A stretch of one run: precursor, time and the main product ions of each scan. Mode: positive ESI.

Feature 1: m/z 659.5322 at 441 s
85.102 12
89.062 47
113.136 6
117.095 6
127.152 7
133.090 100
134.094 7
177.118 50
183.217 11
221.146 13
227.245 7
265.173 5
271.272 7
315.298 9
459.293 12
641.502 26
642.505 10
659.532 11

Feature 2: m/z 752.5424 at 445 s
751.539 100
752.542 38

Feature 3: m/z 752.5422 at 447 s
751.539 100
752.542 38

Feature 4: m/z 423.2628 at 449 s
89.062 2
133.090 1
134.988 11
153.000 43
154.003 1
162.984 34
163.987 1
171.010 1
180.996 100
181.999 4
183.000 1
199.007 16
237.060 4
255.071 2
311.135 1

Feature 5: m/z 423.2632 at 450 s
89.062 2
133.090 1
134.988 12
153.000 47
154.003 2
162.984 35
163.988 2
171.011 1
180.996 100
181.999 4
183.000 1
199.007 15
237.060 4
255.071 1
311.134 1

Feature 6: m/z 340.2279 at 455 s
105.036 25
163.032 12
163.080 25
189.048 10
205.097 8
207.059 27
225.072 6
227.110 8
233.077 14
249.124 10
251.088 40
277.103 23
280.270 8
298.283 7
303.120 9
318.215 15
321.132 7
340.229 100

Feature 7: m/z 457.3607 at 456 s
107.088 1
109.103 1
119.088 1
135.119 1
189.169 4
207.180 11
208.184 2
215.149 3
229.166 8
230.167 2
231.181 1
233.160 6
247.176 4
399.320 2
437.352 6
438.357 1
455.361 6
457.360 100

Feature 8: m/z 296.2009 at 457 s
100.994 6
137.017 8
139.055 7
145.023 11
161.070 61
163.034 28
181.044 21
183.082 32
189.050 24
205.096 19
207.060 61
208.063 6
225.069 12
233.075 34
251.087 62
274.187 19
277.105 40
296.202 100

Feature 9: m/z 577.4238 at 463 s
397.355 28
398.359 8
399.363 1
415.365 1
575.425 100
577.431 6

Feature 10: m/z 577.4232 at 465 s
397.355 25
398.359 8
399.363 1
575.425 100
577.430 7

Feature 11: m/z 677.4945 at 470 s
133.088 1
184.078 9
185.081 1
337.112 6
338.118 1
365.143 11
366.144 2
631.401 1
674.456 1
675.432 1
675.467 1
677.494 100

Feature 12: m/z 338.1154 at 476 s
98.977 62
116.989 27
145.105 25
147.120 32
158.999 36
177.009 47
338.114 100

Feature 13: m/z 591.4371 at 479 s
81.071 1
157.105 1
393.358 2
411.371 100
412.374 32
413.378 5
429.381 4
430.386 1
589.440 11

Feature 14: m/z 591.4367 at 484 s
393.359 1
411.370 46
412.374 15
413.376 2
429.381 1
589.439 100
591.445 7

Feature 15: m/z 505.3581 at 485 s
97.103 1
98.038 1
107.090 1
135.118 1
149.100 1
156.081 1
186.093 1
243.123 1
279.237 1
337.164 2
377.200 1
501.389 1
502.388 14
503.340 2
503.392 5
505.359 100

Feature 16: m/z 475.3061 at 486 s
113.024 2
147.120 2
175.020 2
251.052 71
252.057 9
307.116 100
308.119 16
309.121 2
325.129 2
363.180 92
364.183 17
365.187 2
419.240 8
420.243 2
437.350 1
472.341 6
473.313 3
473.341 4

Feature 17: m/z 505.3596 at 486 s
186.091 1
337.168 2
377.203 2
501.384 4
502.301 2
502.389 85
503.390 29
505.359 100

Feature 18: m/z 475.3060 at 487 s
147.119 3
175.018 2
251.053 89
252.056 11
253.055 1
269.064 2
307.116 100
308.120 19
309.122 1
325.124 2
363.179 87
364.184 20
365.187 2
381.191 2
419.242 8
420.243 3
472.370 4
473.343 3

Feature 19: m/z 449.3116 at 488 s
89.061 3
109.101 1
133.101 2
135.121 2
177.115 2
239.154 1
321.246 2
362.263 2
363.266 1
383.338 1
389.349 2
393.356 1
405.319 3
411.370 1
417.343 2
435.364 2
447.319 3
449.311 100

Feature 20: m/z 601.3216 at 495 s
177.033 4
179.071 14
259.039 16
315.103 41
316.106 6
427.194 2
443.188 4
471.183 10
472.188 2
499.251 11
500.255 3
501.267 5
527.247 15
528.250 4
545.257 15
546.260 5
599.422 2
601.321 100

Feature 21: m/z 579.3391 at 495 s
152.997 6
162.983 6
180.993 47
199.004 10
216.994 7
219.010 8
235.005 33
237.057 9
244.989 20
263.000 100
264.004 8
291.069 3
293.121 3
319.064 13
337.074 3
375.128 5
393.137 5
449.202 6

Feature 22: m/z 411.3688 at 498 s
81.069 34
95.088 36
103.079 27
105.072 39
109.101 60
131.089 27
133.104 27
135.116 36
147.119 44
157.106 100
159.121 35
173.133 25
175.114 61
213.169 28
225.167 26
299.282 27
393.353 30
411.372 71

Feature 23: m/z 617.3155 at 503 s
179.072 7
259.040 8
269.140 22
315.102 29
331.096 8
389.178 10
393.977 9
413.982 10
415.980 10
455.994 11
476.000 11
477.997 28
540.013 73
558.027 22
561.254 14
614.441 16
615.443 26
617.315 100

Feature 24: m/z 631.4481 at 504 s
121.102 2
177.113 3
195.107 3
284.268 3
305.153 3
313.212 4
317.219 3
319.230 14
321.245 5
331.224 8
333.170 7
333.209 5
335.226 14
337.240 3
615.471 4
628.442 7
629.451 46
631.452 100

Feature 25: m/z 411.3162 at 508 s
83.086 3
95.084 3
107.086 4
109.103 3
121.102 5
133.106 5
145.103 3
147.119 3
149.138 2
159.123 7
161.137 3
173.100 3
175.115 3
191.110 3
201.168 2
393.324 3
409.323 2
411.315 100

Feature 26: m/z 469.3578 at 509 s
83.086 60
95.086 31
107.089 32
109.098 30
111.083 46
111.119 31
121.102 38
135.121 41
137.133 28
139.076 32
147.119 34
175.101 46
425.353 67
453.343 52
455.363 26
467.330 58
467.376 38
469.357 100

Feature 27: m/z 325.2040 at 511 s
88.076 6
95.086 5
97.105 5
109.103 4
284.299 100
285.303 18
325.206 14

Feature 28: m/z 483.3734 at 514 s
83.087 3
95.085 4
97.102 3
109.103 3
125.099 8
137.066 2
147.125 2
171.104 3
189.120 3
291.167 2
439.327 2
481.257 2
481.357 100
483.367 14

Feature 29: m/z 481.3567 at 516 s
81.071 3
95.087 6
97.104 6
121.104 3
125.099 7
137.136 2
171.104 3
189.118 4
478.338 4
479.337 5
481.358 100

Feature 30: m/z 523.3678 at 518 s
109.102 1
167.111 1
209.084 3
211.099 1
313.281 1
341.308 1
483.354 2
520.380 1
521.353 26
523.368 100

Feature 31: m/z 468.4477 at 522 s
85.067 3
95.089 2
102.093 16
111.118 2
123.118 5
133.103 2
147.117 2
311.299 59
312.302 11
328.326 16
329.328 4
368.358 100
369.362 26
370.364 2
412.384 2
465.342 3
466.344 4
468.449 56

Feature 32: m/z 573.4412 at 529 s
160.046 6
183.030 4
199.138 4
211.026 2
257.031 24
258.041 3
261.113 3
280.268 9
337.111 5
365.143 2
397.351 10
411.367 6
439.305 4
570.453 6
571.350 3
571.422 15
573.441 100

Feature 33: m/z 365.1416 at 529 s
81.069 5
109.101 5
131.085 5
133.102 4
135.119 4
137.134 4
145.104 11
149.027 5
159.123 9
363.339 7
365.141 100

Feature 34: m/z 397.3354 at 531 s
95.088 3
105.069 3
145.104 4
157.106 3
159.121 4
161.133 3
173.133 3
184.077 4
199.148 4
397.334 100

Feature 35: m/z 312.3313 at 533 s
88.075 15
105.034 21
149.061 68
150.064 4
310.315 10
312.330 100

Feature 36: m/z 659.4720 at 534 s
115.077 20
117.091 8
151.098 5
175.139 5
184.074 7
227.131 5
305.161 23
306.165 5
309.281 7
383.215 5
447.298 7
448.292 5
505.339 11
563.381 6
621.424 7
622.441 5
656.472 5
657.501 100

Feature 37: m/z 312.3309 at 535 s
88.078 6
105.034 43
118.969 5
149.062 100
150.066 10
293.248 5
310.320 6
312.331 87

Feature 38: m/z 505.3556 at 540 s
199.138 8
503.370 10
505.357 100

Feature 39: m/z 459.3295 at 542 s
121.101 4
135.117 4
137.135 11
161.140 5
175.150 11
193.125 5
217.197 4
221.163 4
248.192 4
411.369 17
421.353 4
439.361 15
440.368 5
457.332 13
459.330 100

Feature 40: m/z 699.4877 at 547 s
86.097 2
104.106 1
117.091 1
125.002 1
184.076 100
185.080 2
189.116 1
227.131 3
321.066 2
349.188 2
401.236 2
415.234 1
509.390 1
696.484 2
697.468 2
697.530 2
697.959 1
699.483 23

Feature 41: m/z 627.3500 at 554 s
125.061 7
307.264 5
365.119 6
383.131 7
403.096 12
403.209 9
459.160 32
459.271 7
460.163 9
515.225 100
516.231 31
517.232 5
571.288 88
572.292 35
573.292 7
624.041 23
625.470 6
627.352 61

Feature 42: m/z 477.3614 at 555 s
143.110 1
475.356 1
477.360 100

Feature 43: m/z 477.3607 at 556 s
97.067 1
474.304 1
475.345 1
475.383 1
477.360 100

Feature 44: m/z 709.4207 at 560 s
117.092 5
175.136 5
184.076 21
185.079 4
227.131 5
262.255 16
365.139 61
366.143 11
577.266 3
579.284 6
651.334 8
653.359 11
654.358 3
706.483 13
707.406 70
707.487 29
707.585 15
709.419 100

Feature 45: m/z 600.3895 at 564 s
106.066 42
107.069 4
114.038 5
160.045 100
161.047 13
174.059 5
268.305 17
307.315 16
308.299 84
309.294 15
356.336 11
411.364 8
439.343 5
467.336 63
468.337 14
469.339 4
597.471 13
600.383 12

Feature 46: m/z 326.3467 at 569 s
116.110 4
116.972 12
118.967 8
130.126 5
139.990 15
141.985 7
261.900 4
315.231 4
326.345 100

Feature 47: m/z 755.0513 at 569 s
117.093 20
157.105 11
175.135 15
184.076 100
186.127 13
233.178 8
389.254 10
411.367 7
447.298 16
457.316 9
505.337 13
511.406 7
563.379 9
621.421 9
679.467 10
737.500 9
751.536 8
752.531 11

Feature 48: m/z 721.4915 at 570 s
184.076 7
185.079 1
189.119 1
211.096 5
227.133 2
409.267 1
437.220 7
438.223 2
438.291 1
511.413 1
533.388 9
534.388 4
535.399 1
577.525 2
718.508 3
719.399 1
719.499 9
721.493 100

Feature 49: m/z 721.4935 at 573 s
117.094 9
128.110 7
133.087 13
184.073 25
351.225 7
380.249 7
409.273 10
447.298 8
467.315 7
533.387 7
540.508 24
541.505 9
558.514 8
577.525 9
717.493 9
718.501 49
719.507 61
721.495 100

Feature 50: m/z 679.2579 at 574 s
184.076 13
185.078 1
283.265 3
309.247 1
337.054 1
337.108 46
338.112 10
339.114 2
365.049 1
365.140 100
366.144 20
367.144 4
393.228 1
675.462 1
675.551 1
676.481 3
677.472 12
677.569 3

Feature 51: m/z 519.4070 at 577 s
233.119 9
261.152 3
263.165 4
319.227 46
320.230 7
321.247 3
517.386 11
519.406 100

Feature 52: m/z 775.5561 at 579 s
99.080 24
115.076 36
117.092 100
157.106 33
157.124 29
175.135 57
186.127 30
233.178 40
313.202 25
331.213 26
389.256 54
447.296 79
505.339 54
506.343 22
563.378 55
621.422 54
679.467 34
737.515 27

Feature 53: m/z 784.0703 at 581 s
115.076 16
117.092 28
157.124 15
175.135 43
184.075 100
186.127 18
233.176 23
276.236 13
294.244 12
313.200 12
389.254 29
447.297 33
505.339 32
563.384 31
604.533 24
621.420 30
679.469 21
737.510 18

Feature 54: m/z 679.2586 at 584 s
184.078 4
337.109 44
338.112 10
365.140 100
366.142 24
367.148 3
675.466 2
676.472 4
677.416 2
677.489 11

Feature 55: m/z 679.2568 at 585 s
133.088 1
149.098 2
184.076 3
203.179 1
243.109 1
309.248 1
337.044 1
337.109 42
338.113 8
339.118 2
340.362 2
365.140 100
366.143 21
367.145 4
423.368 2
676.474 3
677.488 12
677.572 3

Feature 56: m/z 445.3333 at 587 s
81.070 7
189.162 6
259.035 5
315.098 6
389.180 7
443.269 6
443.336 100
445.332 86

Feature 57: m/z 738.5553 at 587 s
89.061 1
133.088 1
184.075 2
185.084 1
262.257 1
325.278 1
443.342 1
484.329 1
735.510 4
736.011 1
736.511 2
736.547 2
736.620 1
738.555 100

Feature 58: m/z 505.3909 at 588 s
262.256 1
502.396 1
503.359 3
503.409 2
503.455 1
505.390 100

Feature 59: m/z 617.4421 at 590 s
236.238 3
289.950 3
309.282 16
310.286 3
331.957 4
333.168 12
334.171 3
351.963 5
393.974 7
413.980 8
415.973 8
455.991 7
475.995 11
477.993 18
540.010 50
558.020 15
615.429 7
617.444 100

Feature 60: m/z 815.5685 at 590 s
99.081 2
117.092 7
157.106 3
157.124 3
175.134 4
186.127 3
331.212 2
389.256 5
447.297 6
505.339 6
563.378 7
621.424 5
634.579 5
652.589 3
679.468 5
737.506 3
795.554 3
815.568 100

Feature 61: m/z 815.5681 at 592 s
117.092 5
157.106 4
157.122 3
175.135 5
186.127 4
215.147 2
389.255 4
447.297 7
505.338 6
563.379 5
621.423 5
634.582 7
635.583 3
652.593 5
679.468 5
737.507 4
795.553 3
815.569 100

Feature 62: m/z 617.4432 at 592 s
236.240 8
283.265 3
289.946 3
309.282 17
310.283 3
331.154 4
331.954 5
333.171 7
393.974 7
413.979 5
415.977 6
455.990 7
475.998 9
477.991 16
540.009 41
558.018 15
615.433 9
617.443 100

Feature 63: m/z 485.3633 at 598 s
201.091 75
202.095 7
482.394 4
485.362 100

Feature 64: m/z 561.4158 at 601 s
185.155 1
236.237 1
249.113 1
262.254 2
275.129 3
277.141 1
282.284 1
310.317 1
558.416 1
559.402 4
559.512 1
561.416 100

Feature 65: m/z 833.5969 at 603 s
99.081 27
108.086 23
115.076 31
117.092 100
157.106 38
157.123 41
175.134 70
186.126 33
233.177 47
291.220 20
331.212 22
389.254 51
447.297 60
505.338 52
563.379 47
621.419 42
679.467 37
737.512 30

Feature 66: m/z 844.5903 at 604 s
117.091 7
157.105 4
157.123 4
175.135 6
186.126 6
215.148 5
233.177 4
389.254 7
447.297 7
505.336 6
563.379 7
564.381 3
621.422 9
679.462 7
680.466 3
737.506 6
795.555 4
844.589 100

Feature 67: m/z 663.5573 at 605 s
89.061 1
278.288 1
309.284 2
310.286 2
311.295 1
377.239 1
660.465 1
661.356 1
661.470 9
663.557 100

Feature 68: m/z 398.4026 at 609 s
83.084 56
93.070 51
95.085 62
97.101 100
100.077 59
109.102 56
111.118 74
114.092 63
121.101 62
133.101 54
135.119 57
139.113 43
147.118 43
149.135 43
380.391 97
381.393 45
396.456 50
398.405 70

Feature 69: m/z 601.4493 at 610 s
317.175 14
318.178 3
411.365 100
412.370 31
413.372 5
601.446 4

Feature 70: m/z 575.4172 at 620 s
87.044 7
108.087 11
115.075 7
117.092 21
175.135 11
233.175 9
250.257 7
261.150 25
262.149 7
283.266 24
284.269 24
389.257 7
411.367 31
412.368 100
413.370 20
505.334 8
573.440 21
575.419 74

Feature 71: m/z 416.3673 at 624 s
95.086 1
122.073 2
123.081 4
135.081 1
150.069 20
151.077 100
152.081 14
153.084 1
163.077 1
163.114 1
164.085 3
177.092 5
191.108 17
192.112 2
205.124 2
416.367 21

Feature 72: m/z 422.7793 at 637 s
89.059 4
95.086 9
105.070 4
107.083 4
109.102 6
121.100 4
134.984 16
149.132 4
152.995 41
161.135 4
162.981 27
180.991 100
199.000 14
237.054 4
384.364 5
421.200 4

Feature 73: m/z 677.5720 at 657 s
283.265 1
309.280 2
310.287 3
311.287 1
337.108 13
338.114 2
365.138 32
366.144 6
674.505 2
675.514 3
677.573 100

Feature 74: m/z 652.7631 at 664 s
174.073 16
175.068 9
203.096 15
249.066 12
261.139 13
262.137 9
309.285 20
317.174 8
337.106 100
338.110 25
357.208 9
365.143 10
423.189 11
539.277 12
563.378 8
597.310 10
649.117 11
649.450 9

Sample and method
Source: Homo sapiens
MS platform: maXis
Preparation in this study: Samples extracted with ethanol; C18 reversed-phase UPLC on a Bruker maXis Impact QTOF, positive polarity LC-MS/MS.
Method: C18 RP-UPLC maXis Impact positive mode
Clinical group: healthy late preterm infant
Material: feces
MassIVE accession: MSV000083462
